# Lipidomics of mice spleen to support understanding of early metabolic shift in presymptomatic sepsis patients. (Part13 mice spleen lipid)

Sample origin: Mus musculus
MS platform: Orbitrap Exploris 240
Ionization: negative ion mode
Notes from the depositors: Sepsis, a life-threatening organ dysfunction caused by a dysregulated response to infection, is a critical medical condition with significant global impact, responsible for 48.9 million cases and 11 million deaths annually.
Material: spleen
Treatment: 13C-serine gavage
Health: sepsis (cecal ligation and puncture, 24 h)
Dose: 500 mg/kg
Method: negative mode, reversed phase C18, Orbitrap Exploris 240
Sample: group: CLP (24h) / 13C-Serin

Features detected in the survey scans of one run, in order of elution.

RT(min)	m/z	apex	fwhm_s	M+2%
9.46	1070.508	2.3e5	15	-
9.46	888.536	2.0e5	16	-
9.46	1063.489	1.3e5	12	-
9.47	956.523	1.3e5	14	-
9.47	1008.538	1.2e5	16	-
9.48	730.107	2.8e5	10	-
9.48	995.502	1.5e5	16	-
9.48	1009.549	1.4e5	15	-
9.48	1018.494	1.0e5	16	-
9.49	930.521	1.0e5	16	-
9.51	990.166	5.3e5	9	65
9.51	890.197	1.9e5	10	49
9.51	731.105	1.6e5	8	-
9.51	1025.201	1.5e5	9	-
9.51	864.163	1.4e5	9	44
9.51	996.186	1.1e5	9	-
9.51	889.251	1.1e5	9	58
9.52	1006.124	8.1e5	12	73
9.52	1023.199	7.7e5	10	-
9.52	997.096	3.1e5	11	-
9.52	960.079	2.4e5	7	-
9.52	933.214	2.4e5	8	86
9.52	1010.121	2.0e5	14	25
9.52	889.197	2.0e5	10	-
9.52	1030.116	1.4e5	10	108
9.52	1004.217	9.8e4	8	-
9.53	863.162	1.5e5	9	-
9.54	970.202	4.0e5	10	74
9.54	962.078	3.7e5	8	58
9.54	978.175	2.5e5	9	-
9.54	875.144	2.4e5	10	74
9.54	1022.096	1.0e5	9	59
9.55	943.184	6.5e5	9	103
9.55	1024.199	4.7e5	9	-
9.55	998.094	3.8e5	11	45
9.55	996.096	3.5e5	10	-
9.55	760.528	1.8e5	9	-
9.55	827.628	1.3e5	10	-
9.55	1012.195	9.8e4	8	40
9.56	896.154	9.8e4	25	-
9.58	750.543	7.0e5	12	15
9.58	977.171	3.3e5	10	-
9.58	921.150	3.1e5	10	91
9.58	1046.015	1.0e5	9	-
9.59	1048.014	1.3e5	10	-
9.60	1095.219	1.1e5	9	96
9.61	801.126	1.4e5	12	-
9.61	983.225	1.2e5	12	-
9.62	1072.107	1.1e5	7	-
9.63	352.853	6.9e5	4	-
9.63	215.868	5.3e5	57	-
9.63	231.932	4.6e5	3	-
9.63	1009.122	4.5e5	13	-
9.63	992.072	2.7e5	3	67
9.63	205.988	2.2e5	3	-
9.63	1081.145	2.0e5	5	45
9.63	1056.043	1.9e5	3	-
9.63	1080.143	1.7e5	3	-
9.63	1058.043	1.6e5	9	-
9.63	723.516	1.6e5	3	-
9.63	313.968	1.5e5	16	-
9.63	764.522	1.5e5	3	-
9.63	1060.043	1.2e5	4	-
9.63	390.871	1.1e5	4	-
9.63	274.960	1.0e5	5	-
9.63	838.598	9.8e4	6	-
9.65	600.504	3.6e5	9	-
9.65	834.527	1.5e5	9	-
9.65	595.099	1.3e5	12	-
9.65	810.527	1.2e5	10	-
9.66	661.369	6.1e5	9	71
9.66	697.346	1.7e5	7	101
9.66	981.224	1.2e5	11	-
9.66	682.430	1.1e5	7	-
9.67	671.398	4.7e5	8	43
9.67	494.106	1.8e5	49	38
9.68	789.548	6.6e5	12	-
9.68	652.473	2.3e5	7	-
9.68	1028.160	1.3e5	24	-
9.68	595.487	1.3e5	7	-
9.71	681.427	2.3e5	8	-
9.71	912.549	1.3e5	9	-
9.72	860.537	1.4e5	24	-
9.72	848.498	1.2e5	11	-
9.72	1114.505	1.1e5	11	-
9.72	1120.523	1.1e5	10	-
9.72	1050.455	1.1e5	11	32
9.73	1015.088	2.4e5	8	31
9.73	492.109	1.8e5	49	-
9.73	743.138	1.8e5	9	51
9.73	297.047	1.4e5	10	-
9.73	974.522	1.1e5	12	-
9.74	1085.128	5.3e5	8	104
9.74	844.562	3.0e5	10	47
9.74	1052.535	2.7e5	12	-
9.74	988.484	2.3e5	11	-
9.74	1014.089	2.2e5	8	-
9.74	1013.089	2.2e5	8	-
9.74	593.122	2.1e5	8	-
9.74	494.245	1.7e5	18	-
9.74	871.581	1.3e5	12	-
9.74	877.214	1.1e5	8	61
9.75	922.578	8.1e5	11	18
9.75	858.526	6.5e5	10	-
9.75	920.496	4.4e5	10	-
9.75	990.566	2.4e5	10	22
9.75	926.514	1.8e5	10	-
9.75	776.555	1.6e5	15	-
9.75	906.555	1.5e5	9	-
9.75	1059.565	1.1e5	8	-
9.75	888.504	1.0e5	10	-
9.76	239.949	7.8e5	3	-
9.76	225.897	6.6e5	3	-
9.76	984.549	4.5e5	12	24
9.76	217.866	4.2e5	54	-
9.76	229.921	3.2e5	72	-
9.76	241.946	2.8e5	3	-
9.76	205.988	2.8e5	3	-
9.76	227.894	2.4e5	3	-
9.76	231.918	2.2e5	50	-
9.76	228.960	1.3e5	26	-
9.76	938.553	1.1e5	11	-
9.77	461.116	1.9e5	12	-
9.77	995.074	1.3e5	13	-
9.78	960.548	1.4e5	15	-
9.79	893.154	2.6e5	14	80
9.79	898.578	2.4e5	15	19
9.79	996.076	2.1e5	11	-
9.80	1042.121	1.2e5	10	-
9.83	998.076	1.5e5	10	-
9.83	820.562	1.1e5	13	-
9.84	984.042	3.3e5	8	-
9.84	983.044	2.8e5	7	-
9.84	992.073	2.6e5	9	87
9.84	977.152	1.8e5	9	70
9.84	1051.011	1.6e5	9	-
9.85	963.119	5.2e5	8	78
9.85	881.610	4.2e5	12	9
9.85	1037.119	3.6e5	9	75
9.86	816.555	1.6e5	10	-
9.86	1037.982	1.1e5	9	87
9.87	1048.012	5.0e5	8	59
9.87	1046.013	3.6e5	8	-
9.87	982.043	3.4e5	7	-
9.87	1056.043	3.2e5	9	101
9.87	986.043	2.3e5	9	59
9.87	352.853	1.3e5	7	-
9.87	1052.009	1.1e5	7	-
9.88	880.606	7.4e5	11	-
9.88	690.508	3.1e5	11	15
9.89	1139.154	1.1e5	10	106
9.90	1071.166	2.2e5	11	108
9.90	853.643	9.8e4	11	-
9.91	299.866	9.7e4	38	-
9.93	257.819	2.3e5	38	-
9.93	968.104	1.5e5	11	46
9.93	223.840	1.1e5	55	-
9.94	947.178	1.0e5	15	-
9.95	221.842	5.2e5	73	-
9.95	736.528	1.9e5	13	13
9.97	793.557	6.1e5	13	-
9.97	218.817	1.0e5	34	-
10.01	255.822	2.2e5	53	-
10.04	207.837	4.4e5	57	-
10.04	209.834	1.6e5	55	-
10.04	1097.198	1.4e5	11	78
10.05	748.528	5.4e5	11	-
10.06	1019.181	1.8e5	10	-
10.07	1021.183	2.8e5	11	51
10.07	743.139	2.0e5	12	48
10.07	985.205	1.6e5	11	29
10.08	984.206	1.4e5	13	-
10.08	983.205	1.4e5	14	-
10.09	766.539	2.0e5	11	-
10.10	1053.168	1.1e5	15	89
10.12	724.528	2.5e5	11	-
10.12	595.100	1.4e5	10	44
10.13	205.840	4.6e5	59	-
10.13	1102.087	2.9e5	9	47
10.13	261.892	2.8e5	72	-
10.13	1072.095	2.6e5	9	107
10.13	263.889	1.8e5	52	-
10.13	219.892	1.6e5	36	-
10.13	1091.062	1.5e5	11	-
10.13	1136.066	1.3e5	10	-
10.13	1036.117	1.3e5	9	-
10.13	1090.060	1.2e5	9	-
10.13	1083.119	1.1e5	12	-
10.13	201.802	1.1e5	38	-
10.13	220.814	9.7e4	34	-
10.14	1100.089	2.0e5	9	-
10.14	1138.063	2.0e5	9	59
10.14	1029.195	1.7e5	6	65
10.14	1092.059	1.7e5	9	70
10.14	1037.118	1.6e5	8	-
10.14	772.594	1.4e5	10	22
10.14	1128.035	1.1e5	10	-
10.14	608.525	1.1e5	9	-
10.15	875.144	6.2e5	9	70
10.15	1007.165	4.2e5	9	90
